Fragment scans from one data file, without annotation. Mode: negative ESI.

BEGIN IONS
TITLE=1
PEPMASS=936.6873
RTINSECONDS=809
668.690 999
567.664 957
137.999 889
514.894 882
79.875 879
74.908 861
259.971 830
78.959 748
85.998 748
75.036 699
END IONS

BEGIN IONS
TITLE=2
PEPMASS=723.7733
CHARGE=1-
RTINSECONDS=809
96.970 999
176.936 592
194.947 237
648.669 175
51.958 145
78.959 139
END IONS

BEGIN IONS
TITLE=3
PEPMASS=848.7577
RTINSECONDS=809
96.969 999
194.947 946
456.847 876
78.959 295
534.113 237
112.915 220
63.026 193
END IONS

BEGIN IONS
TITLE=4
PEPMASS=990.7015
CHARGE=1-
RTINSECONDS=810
598.788 999
96.970 236
921.228 191
660.091 184
878.662 175
783.935 162
452.371 161
870.650 151
159.896 148
620.818 142
105.944 140
98.056 135
END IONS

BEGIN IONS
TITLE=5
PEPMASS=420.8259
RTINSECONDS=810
80.965 999
304.878 224
107.860 179
71.093 178
END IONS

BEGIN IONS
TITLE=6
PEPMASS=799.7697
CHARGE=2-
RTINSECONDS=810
194.947 999
816.726 684
718.751 546
176.935 228
620.762 175
1087.912 170
696.757 141
654.581 122
601.661 119
570.522 117
358.987 109
311.297 102
202.044 84
191.448 79
138.077 77
114.675 63
110.161 60
END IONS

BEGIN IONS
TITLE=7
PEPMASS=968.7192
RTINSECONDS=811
576.803 999
194.948 918
460.819 760
478.827 729
442.805 541
176.936 515
954.140 481
602.664 475
124.025 407
94.026 362
END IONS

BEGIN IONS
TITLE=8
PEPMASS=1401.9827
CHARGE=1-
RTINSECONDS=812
281.249 999
152.996 692
1401.983 659
255.233 467
253.218 387
227.202 187
671.467 183
673.486 85
391.226 81
417.241 80
281.220 66
645.450 66
699.497 60
389.209 55
590.914 46
425.659 43
920.290 41
544.872 41
313.729 38
381.165 36
156.171 34
END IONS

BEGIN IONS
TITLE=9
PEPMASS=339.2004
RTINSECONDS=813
339.200 999
96.970 42
78.959 31
200.921 30
302.870 27
98.974 23
56.939 18
END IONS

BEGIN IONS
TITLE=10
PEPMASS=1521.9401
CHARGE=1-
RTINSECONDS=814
1423.962 999
281.248 260
253.217 128
829.436 65
255.234 64
831.450 47
152.996 45
119.471 37
1159.361 36
133.449 35
206.904 34
139.216 31
133.213 31
117.672 28
112.388 27
END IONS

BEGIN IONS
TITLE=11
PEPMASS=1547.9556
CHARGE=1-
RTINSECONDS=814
1449.982 999
281.248 435
253.217 223
417.242 107
1155.709 75
1011.015 70
1456.101 69
582.186 67
829.444 64
1269.621 62
1211.662 62
1096.036 61
546.396 54
857.466 53
361.713 51
300.715 48
225.411 39
173.290 34
113.957 32
137.951 32
131.871 30
END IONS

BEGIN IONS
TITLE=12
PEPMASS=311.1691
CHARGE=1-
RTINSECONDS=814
311.169 999
183.013 25
END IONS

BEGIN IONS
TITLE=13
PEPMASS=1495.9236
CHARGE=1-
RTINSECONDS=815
1397.950 999
598.378 129
831.455 128
281.249 114
1245.599 110
778.009 107
1119.144 97
116.108 94
420.771 91
363.186 89
278.744 81
END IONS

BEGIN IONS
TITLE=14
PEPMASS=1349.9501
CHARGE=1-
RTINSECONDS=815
255.233 999
1349.941 407
152.996 338
227.202 322
468.797 232
448.457 220
163.012 191
END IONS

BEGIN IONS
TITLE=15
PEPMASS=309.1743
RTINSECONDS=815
309.176 999
96.960 150
200.775 27
260.819 26
142.184 26
END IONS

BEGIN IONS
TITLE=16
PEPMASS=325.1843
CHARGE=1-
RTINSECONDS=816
325.184 999
183.012 27
194.821 6
108.981 6
87.935 5
END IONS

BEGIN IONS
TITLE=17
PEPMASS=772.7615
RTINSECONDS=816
460.816 999
442.807 752
478.830 609
96.969 248
424.797 223
522.138 195
109.982 192
507.273 182
194.947 175
522.771 174
296.729 153
64.947 130
END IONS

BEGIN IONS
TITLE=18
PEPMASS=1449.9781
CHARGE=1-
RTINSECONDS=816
1449.980 999
281.249 561
253.217 101
990.938 101
933.795 99
915.803 85
749.901 79
107.914 76
152.996 72
140.054 72
211.849 67
END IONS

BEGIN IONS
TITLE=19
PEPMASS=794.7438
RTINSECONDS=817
526.742 999
464.781 870
262.201 824
75.099 519
END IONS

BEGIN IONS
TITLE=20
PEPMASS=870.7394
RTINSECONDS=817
460.820 999
442.808 888
698.064 670
130.046 663
464.276 636
122.927 610
362.960 591
74.941 530
END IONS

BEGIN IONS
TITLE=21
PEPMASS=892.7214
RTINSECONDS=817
544.746 999
96.970 948
448.187 893
532.800 890
598.787 886
839.966 886
361.072 873
614.907 795
260.190 788
END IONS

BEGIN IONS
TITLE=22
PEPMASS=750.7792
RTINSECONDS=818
456.848 999
438.837 624
96.970 563
420.823 550
194.947 522
402.816 288
318.876 229
216.928 199
706.378 159
198.916 155
207.003 133
296.904 126
314.208 126
52.960 103
68.898 100
END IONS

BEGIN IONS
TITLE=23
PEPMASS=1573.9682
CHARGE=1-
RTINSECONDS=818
1475.994 999
281.249 336
855.462 153
279.233 74
857.472 68
417.244 48
152.995 45
702.642 42
379.192 35
415.225 32
302.545 30
214.956 28
120.700 26
137.335 21
121.034 20
109.906 17
END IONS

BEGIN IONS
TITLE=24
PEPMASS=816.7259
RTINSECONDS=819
175.608 999
630.377 972
653.884 818
142.257 735
136.992 731
58.586 718
83.144 702
END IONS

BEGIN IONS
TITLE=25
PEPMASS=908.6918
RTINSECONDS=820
596.749 999
838.715 999
712.740 861
565.823 837
813.267 780
479.865 720
540.627 624
END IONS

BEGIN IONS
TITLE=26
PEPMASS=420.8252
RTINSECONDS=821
80.965 999
390.247 157
169.003 150
78.959 142
223.281 137
98.868 132
END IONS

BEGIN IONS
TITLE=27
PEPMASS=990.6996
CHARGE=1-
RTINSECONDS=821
544.757 999
598.786 811
486.442 557
484.377 531
193.027 531
696.186 514
461.445 495
607.253 467
81.035 420
94.063 416
END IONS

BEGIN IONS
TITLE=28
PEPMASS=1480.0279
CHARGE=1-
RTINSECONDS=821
281.248 999
1480.022 432
152.996 402
699.497 175
279.233 172
305.249 160
417.242 149
723.508 136
1060.591 90
402.096 89
500.358 84
714.682 81
125.855 75
637.325 75
150.911 73
END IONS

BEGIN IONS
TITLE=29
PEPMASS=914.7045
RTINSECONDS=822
566.736 999
899.311 363
96.970 351
442.304 250
136.982 240
194.948 231
END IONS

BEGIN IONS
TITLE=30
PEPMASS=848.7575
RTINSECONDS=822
456.848 999
194.947 513
96.969 352
154.940 264
279.186 232
END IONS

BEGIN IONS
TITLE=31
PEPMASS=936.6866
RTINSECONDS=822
836.325 999
322.351 886
447.813 868
244.730 832
159.034 828
284.970 827
225.013 809
END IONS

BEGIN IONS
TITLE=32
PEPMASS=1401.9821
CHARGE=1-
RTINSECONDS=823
281.248 999
152.996 668
255.232 607
1401.974 590
253.218 415
671.469 361
391.226 184
673.483 152
389.206 132
1272.433 107
300.968 103
119.933 95
349.803 86
END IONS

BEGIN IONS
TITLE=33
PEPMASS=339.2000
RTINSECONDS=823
339.200 999
96.970 30
78.959 22
201.791 21
270.065 21
80.963 20
66.903 18
97.940 18
END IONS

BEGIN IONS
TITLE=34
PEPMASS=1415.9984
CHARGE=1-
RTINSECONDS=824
281.249 999
152.996 569
1415.993 499
255.233 435
267.232 350
685.488 161
253.217 153
673.491 137
542.286 111
803.575 105
1158.623 101
295.265 97
979.007 97
805.308 94
1185.029 94
172.954 79
END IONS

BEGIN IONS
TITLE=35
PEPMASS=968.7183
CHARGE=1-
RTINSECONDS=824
576.807 999
194.946 970
478.824 753
460.818 582
617.044 526
176.936 500
96.969 438
255.291 435
112.930 427
305.355 381
END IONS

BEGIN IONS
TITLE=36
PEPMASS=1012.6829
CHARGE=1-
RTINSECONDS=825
635.939 999
78.959 979
274.990 946
71.006 826
END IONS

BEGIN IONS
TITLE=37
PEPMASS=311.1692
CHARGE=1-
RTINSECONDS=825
311.169 999
183.012 13
192.098 6
132.010 5
END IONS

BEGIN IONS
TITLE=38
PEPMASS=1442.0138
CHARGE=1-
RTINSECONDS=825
281.249 999
152.996 515
1442.016 481
267.232 256
417.240 235
685.488 150
699.493 91
162.034 78
724.111 73
701.635 73
340.022 72
547.511 71
704.423 68
172.004 67
END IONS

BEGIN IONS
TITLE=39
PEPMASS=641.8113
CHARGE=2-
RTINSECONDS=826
96.970 999
194.947 803
176.936 578
598.788 555
696.766 434
216.928 226
544.756 189
580.779 183
576.803 146
562.767 141
639.561 116
336.886 110
90.412 97
104.387 88
END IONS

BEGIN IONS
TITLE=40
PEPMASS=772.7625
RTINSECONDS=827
442.808 999
460.820 685
478.829 583
96.970 452
424.797 429
194.947 400
576.807 281
522.774 268
176.936 99
456.849 98
558.792 95
254.296 81
318.875 81
257.041 77
78.959 73
END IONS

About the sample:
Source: Homo sapiens
Instrument: Thermo Q Exactive Orbitrap
Sample: material: LNCaP AI cells; extract: butanol-methanol (1:1); strain: LNCaP AI; method: negative polarity, reversed-phase C18; chromatography: Reversed phase; Acquity CSH C18 (100 x 2.1mm, 1.7um)
Data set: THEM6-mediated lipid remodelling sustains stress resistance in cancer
